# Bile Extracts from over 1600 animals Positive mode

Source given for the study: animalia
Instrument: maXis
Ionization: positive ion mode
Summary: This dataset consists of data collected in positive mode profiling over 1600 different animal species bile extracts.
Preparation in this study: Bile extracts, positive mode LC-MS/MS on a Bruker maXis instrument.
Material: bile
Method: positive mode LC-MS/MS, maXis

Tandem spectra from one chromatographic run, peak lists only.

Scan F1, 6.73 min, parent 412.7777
337.205 <1000>, 319.192 <196>, 184.075 <159>, 339.223 <155>, 337.157 <143>, 355.212 <139>, 163.015 <115>, 338.203 <111>, 341.198 <101>, 124.997 <81>, 320.199 <65>, 357.227 <62>, 365.220 <61>, 321.203 <59>, 341.239 <52>, 181.022 <52>, 141.016 <49>, 162.991 <47>, 174.974 <46>, 355.103 <45>, 121.096 <43>, 251.074 <43>, 356.222 <43>, 359.254 <43>, 290.258 <39>, 337.072 <39>

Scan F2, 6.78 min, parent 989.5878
774.454 <1000>, 775.470 <498>, 948.547 <352>, 551.318 <342>, 764.427 <301>, 466.264 <224>, 808.589 <214>, 782.557 <213>, 552.315 <206>, 949.568 <157>, 495.294 <139>, 774.350 <136>, 367.241 <135>, 282.183 <135>, 765.441 <134>, 408.216 <125>, 381.214 <121>, 623.337 <121>, 863.511 <119>, 776.460 <116>, 863.459 <101>, 679.382 <100>, 452.273 <97>, 809.597 <92>, 339.194 <88>, 496.293 <88>, 766.433 <83>, 310.178 <76>

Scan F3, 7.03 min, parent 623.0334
623.031 <1000>, 540.006 <989>, 477.988 <345>, 558.013 <270>, 393.971 <199>, 455.984 <197>, 475.991 <184>, 351.964 <131>, 541.002 <122>, 331.953 <119>, 415.964 <117>, 413.981 <113>, 395.964 <77>, 457.976 <60>, 353.947 <57>, 184.073 <57>, 352.940 <56>, 394.978 <52>, 349.946 <51>, 329.958 <51>, 458.005 <50>, 269.937 <49>, 289.943 <49>, 456.982 <46>, 291.931 <45>, 416.969 <45>, 559.011 <44>, 204.979 <42>

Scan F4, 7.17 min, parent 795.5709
184.073 <1000>, 146.981 <292>, 782.564 <165>, 786.599 <131>, 723.488 <115>, 783.571 <108>, 749.507 <102>, 599.501 <77>, 625.521 <75>, 185.076 <75>, 724.515 <67>, 626.525 <52>, 784.575 <46>, 750.516 <45>, 603.533 <44>, 625.474 <42>, 787.596 <36>, 795.568 <36>, 611.492 <33>, 600.499 <32>, 502.337 <29>, 780.560 <28>, 578.512 <27>, 788.596 <27>, 599.436 <26>, 737.490 <24>, 479.339 <24>, 125.003 <23>

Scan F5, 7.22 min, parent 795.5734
184.073 <1000>, 146.982 <300>, 782.560 <235>, 749.511 <152>, 783.574 <120>, 625.519 <87>, 723.507 <82>, 185.074 <76>, 786.609 <67>, 611.503 <65>, 626.520 <63>, 786.579 <62>, 184.036 <58>, 599.498 <56>, 723.454 <53>, 599.471 <52>, 795.584 <47>, 787.604 <43>, 780.532 <34>, 164.995 <30>, 736.497 <30>, 627.520 <28>, 750.516 <28>, 603.538 <27>, 750.446 <26>, 792.579 <26>, 751.519 <25>, 784.542 <22>

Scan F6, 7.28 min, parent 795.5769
184.073 <1000>, 146.981 <237>, 782.572 <204>, 723.487 <114>, 749.521 <94>, 625.519 <91>, 783.572 <79>, 786.604 <77>, 750.502 <71>, 599.495 <57>, 185.073 <57>, 787.592 <47>, 735.497 <46>, 780.543 <45>, 603.520 <38>, 751.516 <35>, 784.558 <34>, 749.407 <32>, 724.498 <31>, 184.013 <31>, 186.076 <29>, 478.332 <28>, 626.533 <28>, 795.578 <27>, 600.495 <26>, 626.502 <26>, 577.495 <24>, 644.093 <23>

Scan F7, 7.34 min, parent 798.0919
184.073 <1000>, 146.981 <215>, 782.563 <119>, 749.516 <80>, 783.553 <65>, 786.607 <65>, 723.493 <62>, 599.495 <54>, 787.619 <50>, 625.514 <49>, 724.502 <47>, 626.513 <44>, 185.077 <35>, 750.521 <34>, 784.571 <33>, 788.605 <32>, 796.581 <31>, 603.533 <28>, 794.594 <23>, 735.489 <23>

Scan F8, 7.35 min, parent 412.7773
337.201 <1000>, 339.222 <279>, 338.211 <163>, 355.210 <153>, 319.191 <125>, 163.018 <116>, 341.250 <108>, 357.229 <98>, 162.997 <91>, 360.223 <91>, 216.979 <84>, 125.002 <70>, 184.067 <70>, 359.247 <70>, 341.181 <66>, 358.232 <65>, 338.185 <61>, 151.154 <61>, 335.190 <57>, 337.131 <57>, 255.101 <55>

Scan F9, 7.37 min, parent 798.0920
184.072 <1000>, 146.981 <134>, 782.573 <102>, 625.521 <90>, 749.499 <85>, 783.567 <81>, 185.077 <76>, 786.607 <71>, 723.470 <43>, 750.505 <40>, 787.596 <37>, 796.579 <36>, 626.515 <33>, 795.581 <30>, 603.540 <29>, 599.485 <25>, 611.483 <24>, 600.500 <24>, 104.109 <23>

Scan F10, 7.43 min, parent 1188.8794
808.585 <1000>, 782.567 <543>, 809.594 <487>, 184.073 <393>, 783.557 <253>, 784.582 <140>, 786.591 <134>, 810.583 <118>, 808.468 <111>, 787.632 <94>, 783.466 <93>, 809.443 <88>, 723.480 <81>, 808.395 <74>, 750.519 <71>, 787.589 <70>, 786.510 <69>, 749.552 <59>, 760.602 <55>, 146.981 <50>, 782.442 <50>, 833.614 <50>, 806.520 <47>, 749.471 <44>, 780.525 <43>, 811.607 <43>, 625.527 <43>, 806.584 <41>

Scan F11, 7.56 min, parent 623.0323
540.004 <1000>, 623.033 <928>, 477.994 <394>, 558.021 <323>, 475.993 <202>, 415.977 <167>, 393.969 <164>, 541.004 <163>, 455.985 <160>, 289.945 <141>, 351.964 <140>, 331.956 <129>, 478.979 <112>, 413.982 <93>, 329.967 <79>, 457.990 <68>, 125.991 <59>, 353.942 <52>, 395.964 <49>, 184.077 <47>, 274.932 <47>, 373.964 <45>, 311.948 <43>, 352.951 <43>, 349.946 <42>, 371.974 <42>, 333.953 <41>, 415.925 <41>

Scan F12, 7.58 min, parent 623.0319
540.008 <1000>, 623.029 <877>, 558.012 <392>, 477.990 <374>, 475.988 <192>, 415.973 <188>, 455.992 <166>, 393.971 <151>, 331.957 <126>, 541.012 <110>, 184.072 <101>, 351.949 <95>, 413.962 <94>, 478.990 <85>, 204.977 <79>, 329.962 <74>, 289.943 <72>, 269.932 <71>, 290.930 <69>, 309.949 <66>, 411.978 <59>, 457.972 <58>, 353.951 <57>, 125.990 <56>, 395.964 <53>, 186.968 <51>, 333.942 <50>, 291.934 <48>

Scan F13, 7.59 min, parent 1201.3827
808.585 <1000>, 809.601 <392>, 808.495 <276>, 810.586 <245>, 782.578 <207>, 783.572 <126>, 749.511 <121>, 809.501 <107>, 786.623 <99>, 750.510 <99>, 784.567 <79>, 835.692 <76>, 783.521 <74>, 184.075 <70>, 760.582 <59>, 756.517 <55>, 808.386 <54>, 761.628 <54>, 806.586 <54>, 807.552 <51>, 760.625 <50>, 832.593 <48>, 800.611 <48>, 809.343 <47>, 781.553 <45>, 780.555 <45>, 858.612 <45>, 809.449 <43>

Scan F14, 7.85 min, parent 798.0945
184.073 <1000>, 146.983 <306>, 782.567 <139>, 749.512 <138>, 786.602 <120>, 796.577 <81>, 625.510 <77>, 723.496 <70>, 185.075 <63>, 783.566 <62>, 626.524 <49>, 750.518 <44>, 787.588 <43>, 603.538 <39>, 599.504 <38>, 613.520 <36>, 724.493 <29>, 737.501 <28>, 751.518 <26>, 738.513 <24>, 599.469 <24>, 794.562 <22>, 147.986 <20>

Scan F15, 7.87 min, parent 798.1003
184.073 <1000>, 146.981 <200>, 782.575 <100>, 796.587 <87>, 786.603 <87>, 749.506 <82>, 625.522 <78>, 783.568 <52>, 185.079 <50>, 723.492 <50>, 787.617 <46>, 737.512 <43>, 750.509 <39>, 626.520 <37>, 599.494 <32>, 782.485 <28>, 784.572 <28>, 613.525 <26>, 614.506 <23>, 613.501 <23>, 737.470 <21>, 724.506 <21>, 603.537 <20>, 600.505 <20>

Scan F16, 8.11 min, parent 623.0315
623.027 <1000>, 540.010 <937>, 477.988 <490>, 558.011 <315>, 393.962 <266>, 455.987 <244>, 475.998 <226>, 413.975 <179>, 415.970 <165>, 541.002 <142>, 457.987 <97>, 311.948 <94>, 353.961 <90>, 351.958 <86>, 411.972 <83>, 373.967 <77>, 329.956 <76>, 332.952 <76>, 331.946 <70>, 542.021 <65>, 395.962 <64>, 285.949 <62>, 539.880 <62>, 475.918 <57>, 204.970 <57>, 248.972 <52>, 557.900 <52>, 475.863 <52>

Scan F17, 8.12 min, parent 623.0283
623.034 <1000>, 540.006 <950>, 477.988 <459>, 558.014 <361>, 393.969 <255>, 455.986 <240>, 541.011 <185>, 475.995 <170>, 413.972 <143>, 415.977 <131>, 289.940 <119>, 478.986 <99>, 457.978 <93>, 351.967 <92>, 353.956 <90>, 331.955 <86>, 333.954 <78>, 204.977 <64>, 433.980 <64>, 455.935 <64>, 395.969 <63>, 247.936 <59>, 245.933 <56>, 391.984 <56>, 291.928 <52>, 394.971 <51>, 311.941 <45>, 269.934 <44>

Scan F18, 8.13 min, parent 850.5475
146.981 <1000>, 782.577 <370>, 780.553 <363>, 184.074 <351>, 782.527 <336>, 723.484 <275>, 599.494 <267>, 783.570 <252>, 597.486 <181>, 721.481 <153>, 724.513 <129>, 600.519 <121>, 781.578 <121>, 721.444 <119>, 577.511 <116>, 781.533 <115>, 781.510 <110>, 575.511 <90>, 598.492 <84>, 784.586 <82>, 722.507 <74>, 599.395 <67>, 722.465 <62>, 576.522 <56>, 164.984 <50>, 784.515 <50>, 721.382 <48>, 147.993 <47>

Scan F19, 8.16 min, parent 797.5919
184.073 <1000>, 146.982 <226>, 782.571 <155>, 749.506 <124>, 625.514 <122>, 786.605 <89>, 737.506 <87>, 797.583 <84>, 613.523 <68>, 783.565 <67>, 750.512 <63>, 787.609 <62>, 780.549 <61>, 185.076 <58>, 723.494 <45>, 599.509 <44>, 626.513 <40>, 721.491 <39>, 597.482 <33>, 603.536 <31>, 781.561 <29>, 794.578 <27>, 738.516 <26>, 614.521 <26>, 784.576 <26>, 795.561 <24>, 794.540 <23>, 722.475 <22>

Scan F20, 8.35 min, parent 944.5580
808.591 <1000>, 146.981 <636>, 625.513 <433>, 749.512 <424>, 809.580 <381>, 750.497 <251>, 626.511 <176>, 184.075 <173>, 810.590 <161>, 465.238 <134>, 603.532 <86>, 625.426 <80>, 749.412 <80>, 164.995 <75>, 623.501 <75>, 324.990 <74>, 806.583 <73>, 200.946 <70>, 782.540 <69>, 806.543 <60>, 808.397 <59>, 604.520 <57>, 807.579 <54>, 780.572 <51>, 626.457 <50>, 147.015 <49>, 466.206 <49>, 193.098 <47>

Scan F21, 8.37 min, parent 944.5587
808.577 <1000>, 146.981 <532>, 809.576 <522>, 749.497 <381>, 625.505 <326>, 626.526 <231>, 750.523 <220>, 810.587 <202>, 603.525 <173>, 806.559 <171>, 184.068 <107>, 747.502 <101>, 750.466 <97>, 627.520 <85>, 807.582 <79>, 808.338 <79>, 626.459 <74>, 782.551 <71>, 782.610 <70>, 623.498 <67>, 472.908 <64>, 604.498 <60>, 809.443 <57>, 752.540 <55>, 780.524 <55>, 524.299 <54>, 781.571 <52>, 325.008 <48>

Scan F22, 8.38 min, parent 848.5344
146.982 <1000>, 184.072 <774>, 782.571 <469>, 780.547 <383>, 723.484 <298>, 599.507 <245>, 597.464 <238>, 781.564 <221>, 783.570 <199>, 780.499 <196>, 721.480 <196>, 598.486 <166>, 600.502 <127>, 465.248 <117>, 577.512 <113>, 722.485 <108>, 164.990 <100>, 722.424 <86>, 599.435 <83>, 226.954 <83>, 575.500 <78>, 724.505 <63>, 146.939 <62>, 575.460 <61>, 575.535 <59>, 666.614 <57>, 576.501 <56>, 663.531 <55>

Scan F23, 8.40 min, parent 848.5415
146.982 <1000>, 782.561 <763>, 780.553 <705>, 184.073 <671>, 723.487 <571>, 721.470 <438>, 599.499 <409>, 597.494 <332>, 597.465 <299>, 724.499 <294>, 781.548 <252>, 577.512 <214>, 783.549 <199>, 600.506 <198>, 722.483 <174>, 782.482 <164>, 575.502 <163>, 164.993 <158>, 598.448 <142>, 185.077 <119>, 722.431 <110>, 663.536 <96>, 576.479 <86>, 600.445 <73>, 782.438 <69>, 239.254 <68>, 597.404 <66>, 664.532 <65>

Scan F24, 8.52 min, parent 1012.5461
808.589 <1000>, 809.586 <527>, 146.982 <405>, 749.523 <214>, 750.521 <196>, 626.518 <152>, 782.552 <141>, 625.502 <140>, 184.068 <134>, 806.579 <127>, 782.595 <105>, 721.476 <90>, 810.573 <90>, 808.373 <84>, 723.509 <82>, 876.554 <75>, 808.460 <71>, 877.593 <67>, 783.557 <66>, 780.531 <63>, 206.055 <61>, 626.378 <57>, 749.376 <53>, 750.458 <51>, 226.897 <46>, 806.478 <46>, 599.487 <45>, 604.528 <45>

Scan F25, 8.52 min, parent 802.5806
184.073 <1000>, 146.980 <261>, 747.494 <213>, 623.493 <137>, 185.077 <105>, 796.594 <77>, 625.525 <69>, 749.508 <64>, 737.494 <54>, 621.478 <41>, 601.517 <41>, 798.586 <36>, 623.440 <31>, 787.617 <27>, 626.519 <27>, 603.549 <26>, 800.619 <26>, 797.550 <25>, 749.411 <25>, 615.510 <24>, 745.475 <24>, 746.478 <23>, 599.504 <23>, 603.528 <23>, 799.539 <22>, 748.495 <22>, 624.512 <22>, 796.463 <21>

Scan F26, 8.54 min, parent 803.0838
184.072 <1000>, 146.982 <346>, 623.496 <223>, 747.491 <203>, 749.510 <118>, 625.518 <88>, 796.576 <74>, 745.476 <69>, 185.075 <64>, 748.507 <60>, 797.587 <52>, 613.521 <49>, 601.515 <49>, 603.526 <48>, 797.542 <40>, 750.509 <39>, 624.501 <37>, 737.516 <34>, 621.480 <28>, 626.534 <26>, 623.411 <24>, 780.526 <21>, 504.312 <21>

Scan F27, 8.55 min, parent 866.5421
146.982 <1000>, 808.592 <640>, 625.510 <387>, 749.516 <323>, 184.069 <317>, 626.513 <265>, 796.568 <265>, 809.574 <231>, 737.523 <221>, 750.520 <205>, 797.583 <195>, 603.534 <177>, 782.563 <137>, 164.991 <127>, 613.514 <117>, 796.491 <114>, 796.425 <102>, 737.485 <99>, 614.492 <95>, 592.544 <94>, 604.535 <90>, 808.461 <82>, 148.987 <77>, 305.991 <76>, 591.548 <76>, 738.517 <75>, 724.495 <74>, 780.543 <73>

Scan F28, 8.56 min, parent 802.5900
184.074 <1000>, 146.982 <244>, 747.496 <160>, 623.503 <123>, 185.076 <64>, 796.573 <58>, 798.582 <58>, 749.490 <54>, 797.583 <54>, 625.519 <43>, 737.512 <43>, 601.520 <36>, 750.517 <31>, 613.525 <25>, 737.473 <23>, 800.619 <22>, 200.949 <21>, 799.578 <21>, 795.559 <21>, 624.510 <20>

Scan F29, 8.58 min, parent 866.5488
146.982 <1000>, 808.575 <420>, 796.584 <336>, 625.518 <331>, 749.509 <315>, 613.508 <241>, 797.562 <216>, 184.073 <203>, 626.512 <184>, 809.586 <165>, 750.516 <163>, 738.516 <133>, 603.539 <126>, 737.504 <126>, 591.540 <119>, 796.532 <115>, 604.531 <92>, 614.515 <82>, 739.523 <73>, 164.996 <73>, 623.447 <67>, 750.461 <67>, 226.952 <66>, 810.579 <62>, 597.489 <59>, 798.586 <56>, 305.946 <55>, 796.470 <53>

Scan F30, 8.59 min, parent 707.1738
707.174 <1000>, 184.073 <153>, 185.078 <80>, 200.956 <68>, 563.565 <56>, 300.893 <54>, 184.047 <51>, 279.159 <46>, 158.941 <44>, 176.034 <43>, 226.922 <43>

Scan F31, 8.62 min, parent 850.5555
146.982 <1000>, 782.575 <651>, 723.495 <598>, 780.550 <448>, 599.496 <410>, 783.575 <342>, 721.480 <324>, 781.566 <304>, 184.073 <247>, 597.456 <220>, 724.498 <175>, 577.526 <151>, 722.481 <139>, 782.497 <122>, 600.512 <118>, 577.487 <107>, 784.586 <107>, 598.472 <104>, 722.383 <98>, 601.508 <97>, 575.478 <94>, 245.229 <93>, 783.497 <89>, 749.526 <74>, 575.525 <71>, 749.474 <70>, 438.907 <69>, 848.611 <68>

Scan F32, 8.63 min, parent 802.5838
184.073 <1000>, 146.984 <427>, 747.491 <236>, 623.503 <138>, 796.584 <130>, 185.075 <121>, 749.512 <121>, 797.584 <78>, 601.524 <74>, 798.586 <60>, 737.473 <59>, 625.521 <45>, 739.520 <45>, 623.434 <43>, 624.512 <43>, 613.504 <36>, 748.493 <35>, 749.411 <35>, 799.597 <34>, 738.510 <32>, 226.950 <31>, 621.454 <30>, 164.992 <30>, 750.554 <30>, 737.538 <26>, 603.528 <26>, 471.239 <25>, 614.523 <24>

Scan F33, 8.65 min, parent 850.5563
146.983 <1000>, 782.569 <828>, 780.546 <506>, 723.498 <366>, 599.495 <305>, 724.495 <241>, 184.072 <234>, 783.579 <217>, 721.480 <197>, 597.490 <176>, 721.446 <175>, 781.543 <163>, 577.524 <138>, 600.523 <114>, 796.579 <105>, 784.577 <104>, 578.520 <102>, 722.489 <98>, 598.483 <92>, 725.484 <90>, 722.537 <88>, 579.549 <75>, 161.140 <74>, 575.526 <72>, 722.431 <72>, 577.471 <65>, 146.936 <64>, 598.538 <59>

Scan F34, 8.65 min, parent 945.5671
808.578 <1000>, 146.982 <866>, 749.516 <527>, 809.568 <446>, 625.519 <445>, 750.510 <272>, 626.508 <257>, 941.612 <224>, 749.421 <172>, 806.562 <171>, 810.567 <149>, 603.527 <146>, 604.536 <142>, 942.602 <142>, 941.554 <133>, 751.512 <130>, 807.575 <106>, 625.450 <105>, 780.536 <104>, 747.494 <84>, 811.592 <82>, 184.071 <79>, 809.466 <77>, 603.453 <71>, 808.318 <68>, 325.006 <66>, 782.534 <66>, 270.993 <65>

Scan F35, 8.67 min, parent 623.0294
540.009 <1000>, 623.031 <700>, 558.016 <340>, 477.985 <284>, 475.994 <264>, 413.975 <208>, 331.953 <207>, 455.990 <184>, 415.961 <155>, 393.972 <147>, 289.942 <107>, 351.957 <107>, 541.008 <104>, 184.072 <94>, 329.961 <91>, 475.933 <74>, 411.979 <72>, 291.935 <70>, 292.919 <70>, 269.936 <69>, 216.915 <68>, 433.983 <67>, 478.975 <64>, 290.921 <62>, 353.960 <59>, 373.951 <58>, 455.876 <56>, 457.968 <54>

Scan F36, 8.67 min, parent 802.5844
184.073 <1000>, 146.980 <191>, 623.505 <138>, 747.487 <135>, 797.552 <71>, 798.601 <69>, 796.583 <66>, 613.511 <54>, 185.078 <52>, 601.519 <41>, 626.522 <39>, 749.517 <36>, 625.509 <31>, 750.516 <30>, 624.504 <30>, 737.504 <29>, 800.615 <29>, 750.487 <28>, 799.540 <26>, 748.482 <26>, 186.081 <26>, 799.594 <23>, 621.473 <23>, 352.907 <22>, 605.538 <22>, 165.002 <22>, 616.530 <22>, 796.490 <22>

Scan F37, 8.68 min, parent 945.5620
808.584 <1000>, 146.982 <812>, 809.583 <613>, 625.523 <478>, 749.507 <472>, 626.526 <209>, 750.515 <192>, 810.590 <180>, 164.992 <157>, 625.451 <151>, 184.073 <145>, 807.552 <136>, 603.523 <135>, 806.575 <135>, 941.580 <105>, 809.512 <103>, 806.438 <80>, 747.494 <78>, 604.540 <73>, 750.409 <72>, 750.450 <69>, 147.982 <67>, 780.548 <66>, 782.602 <60>, 747.457 <58>, 940.614 <58>, 796.573 <54>, 942.618 <54>

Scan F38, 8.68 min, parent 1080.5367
808.585 <1000>, 809.587 <470>, 749.497 <296>, 750.513 <210>, 625.517 <181>, 806.559 <149>, 810.589 <126>, 146.983 <118>, 626.519 <89>, 783.589 <76>, 782.573 <70>, 807.583 <70>, 441.300 <63>, 796.602 <61>, 876.560 <60>, 781.556 <59>, 603.539 <55>, 625.419 <54>, 808.416 <51>, 751.430 <48>, 770.612 <47>, 749.387 <46>, 810.505 <46>, 811.602 <46>, 623.449 <46>, 834.614 <46>, 442.303 <44>, 749.441 <44>

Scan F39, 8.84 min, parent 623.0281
623.036 <1000>, 540.006 <908>, 557.998 <308>, 558.023 <305>, 475.989 <299>, 477.990 <291>, 393.969 <288>, 539.940 <250>, 415.978 <167>, 226.955 <159>, 541.002 <147>, 455.982 <132>, 216.928 <126>, 413.978 <124>, 329.969 <122>, 353.961 <119>, 309.941 <116>, 289.951 <115>, 331.953 <115>, 297.272 <113>, 351.969 <107>, 476.989 <103>, 415.945 <97>, 125.993 <95>, 269.930 <93>, 457.993 <93>, 247.930 <92>, 283.268 <86>

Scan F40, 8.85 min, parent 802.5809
184.073 <1000>, 146.983 <323>, 747.490 <143>, 623.510 <129>, 601.521 <92>, 796.593 <87>, 749.508 <75>, 797.594 <63>, 226.952 <61>, 737.507 <61>, 798.605 <58>, 185.077 <57>, 625.479 <52>, 800.602 <44>, 738.515 <41>, 603.526 <40>, 749.465 <40>, 200.946 <39>, 799.586 <36>, 739.514 <34>, 270.981 <31>, 336.916 <30>, 613.518 <30>, 624.490 <28>, 164.991 <28>, 591.520 <28>, 798.506 <27>, 469.353 <26>

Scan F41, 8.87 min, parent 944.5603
808.583 <1000>, 146.984 <573>, 809.592 <491>, 625.523 <417>, 749.505 <311>, 750.517 <180>, 810.585 <179>, 750.479 <138>, 626.527 <111>, 603.538 <107>, 808.464 <106>, 146.953 <102>, 623.513 <99>, 226.955 <94>, 807.584 <92>, 721.478 <80>, 604.548 <75>, 806.567 <73>, 796.594 <73>, 748.516 <69>, 751.516 <68>, 625.403 <67>, 747.503 <65>, 627.527 <62>, 748.484 <61>, 626.472 <60>, 876.571 <55>, 469.246 <54>

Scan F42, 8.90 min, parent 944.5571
808.576 <1000>, 146.982 <931>, 809.596 <639>, 749.512 <428>, 625.522 <364>, 750.516 <345>, 749.481 <323>, 603.534 <287>, 626.519 <277>, 184.076 <141>, 806.552 <136>, 810.590 <120>, 226.954 <112>, 623.506 <106>, 808.413 <101>, 811.580 <101>, 809.485 <100>, 200.949 <96>, 807.582 <87>, 625.435 <85>, 627.516 <83>, 164.997 <82>, 604.537 <75>, 941.760 <68>, 809.345 <65>, 146.929 <64>, 625.318 <64>, 605.593 <63>

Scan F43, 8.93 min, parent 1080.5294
808.585 <1000>, 809.585 <304>, 146.983 <241>, 749.523 <184>, 750.512 <181>, 226.957 <166>, 625.479 <155>, 808.414 <139>, 806.597 <120>, 806.566 <114>, 626.517 <105>, 783.566 <91>, 751.515 <91>, 810.566 <90>, 810.613 <88>, 748.481 <87>, 806.517 <86>, 781.529 <85>, 807.577 <83>, 796.593 <79>, 834.560 <77>, 780.508 <75>, 310.922 <71>, 603.468 <71>, 782.573 <71>, 807.639 <70>, 658.602 <67>, 540.860 <64>

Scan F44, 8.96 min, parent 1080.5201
808.581 <1000>, 809.579 <538>, 146.983 <362>, 226.941 <169>, 810.587 <165>, 876.579 <155>, 749.502 <154>, 750.524 <130>, 750.490 <127>, 626.536 <108>, 808.410 <106>, 782.576 <98>, 806.542 <90>, 305.972 <88>, 176.081 <73>, 796.563 <68>, 780.556 <67>, 809.496 <67>, 697.481 <66>, 625.515 <65>, 808.264 <62>, 783.587 <62>, 234.195 <57>, 824.535 <57>, 1014.708 <57>, 748.490 <55>, 121.107 <52>, 382.388 <52>

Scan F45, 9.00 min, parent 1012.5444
808.580 <1000>, 809.587 <404>, 146.979 <255>, 749.498 <254>, 625.513 <165>, 810.589 <152>, 627.528 <107>, 226.953 <100>, 626.516 <96>, 750.507 <93>, 808.457 <93>, 806.557 <91>, 747.491 <84>, 806.602 <81>, 797.581 <73>, 809.468 <69>, 808.394 <59>, 811.641 <59>, 782.548 <57>, 806.517 <55>, 603.526 <46>, 750.451 <46>, 748.506 <46>, 723.494 <45>, 626.424 <43>, 336.932 <42>, 184.067 <42>, 751.450 <41>

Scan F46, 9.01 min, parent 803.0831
184.074 <1000>, 146.982 <315>, 747.481 <182>, 270.962 <123>, 623.501 <121>, 749.501 <106>, 185.071 <84>, 226.949 <82>, 625.513 <78>, 796.563 <77>, 747.532 <73>, 601.505 <70>, 797.586 <61>, 799.606 <58>, 603.538 <58>, 362.919 <55>, 737.486 <54>, 750.519 <51>, 164.996 <48>, 613.521 <48>, 801.579 <45>, 624.478 <43>, 625.433 <41>, 796.463 <41>, 406.864 <40>, 410.828 <40>, 200.929 <40>, 782.780 <40>

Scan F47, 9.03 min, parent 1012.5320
808.582 <1000>, 809.583 <721>, 749.496 <349>, 146.982 <241>, 810.591 <189>, 806.559 <172>, 625.496 <163>, 625.529 <148>, 226.947 <118>, 750.492 <117>, 158.959 <107>, 164.997 <106>, 809.516 <103>, 810.549 <99>, 626.514 <94>, 808.438 <92>, 270.970 <90>, 747.481 <77>, 807.564 <77>, 623.501 <68>, 200.958 <67>, 723.483 <64>, 751.461 <61>, 822.573 <54>, 751.500 <53>, 877.564 <53>, 146.897 <49>, 603.542 <49>

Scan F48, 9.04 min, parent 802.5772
184.072 <1000>, 146.983 <266>, 747.514 <131>, 623.487 <127>, 796.588 <92>, 226.948 <76>, 798.589 <72>, 185.076 <65>, 462.876 <63>, 430.922 <55>, 747.436 <48>, 270.974 <47>, 737.485 <47>, 420.795 <46>, 802.568 <45>, 797.552 <44>, 218.917 <43>, 749.463 <41>, 200.962 <40>, 749.510 <39>, 739.514 <38>, 548.852 <37>, 601.515 <36>, 800.681 <35>, 362.944 <34>, 712.469 <34>, 592.512 <34>, 800.514 <34>

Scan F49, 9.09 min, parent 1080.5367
808.578 <1000>, 809.592 <600>, 146.981 <377>, 809.531 <322>, 749.508 <203>, 625.512 <154>, 226.954 <118>, 806.543 <109>, 782.522 <103>, 723.494 <102>, 810.572 <102>, 200.957 <100>, 806.581 <97>, 626.524 <89>, 782.603 <86>, 796.534 <85>, 750.533 <83>, 808.308 <82>, 809.453 <82>, 572.883 <80>, 807.554 <79>, 676.879 <78>, 780.549 <77>, 294.942 <76>, 430.911 <68>, 770.577 <63>, 474.854 <61>, 342.893 <60>

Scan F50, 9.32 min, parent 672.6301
672.628 <1000>, 200.952 <332>, 629.362 <288>, 630.348 <167>, 629.293 <162>, 226.950 <148>, 158.962 <111>, 270.993 <92>, 200.909 <84>, 218.917 <80>, 336.904 <76>, 191.162 <66>, 216.915 <66>, 136.010 <51>, 272.849 <51>

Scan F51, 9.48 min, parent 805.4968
146.982 <1000>, 625.510 <647>, 749.514 <570>, 672.624 <348>, 748.428 <305>, 184.075 <282>, 603.529 <230>, 749.432 <197>, 626.521 <193>, 623.491 <171>, 226.949 <169>, 750.514 <148>, 747.487 <145>, 604.525 <100>, 625.424 <99>, 164.987 <97>, 270.968 <97>, 805.501 <81>, 748.360 <70>, 165.126 <67>, 158.957 <65>, 465.215 <65>, 672.539 <64>, 623.403 <63>, 626.448 <61>, 200.954 <60>, 751.471 <57>, 135.115 <49>
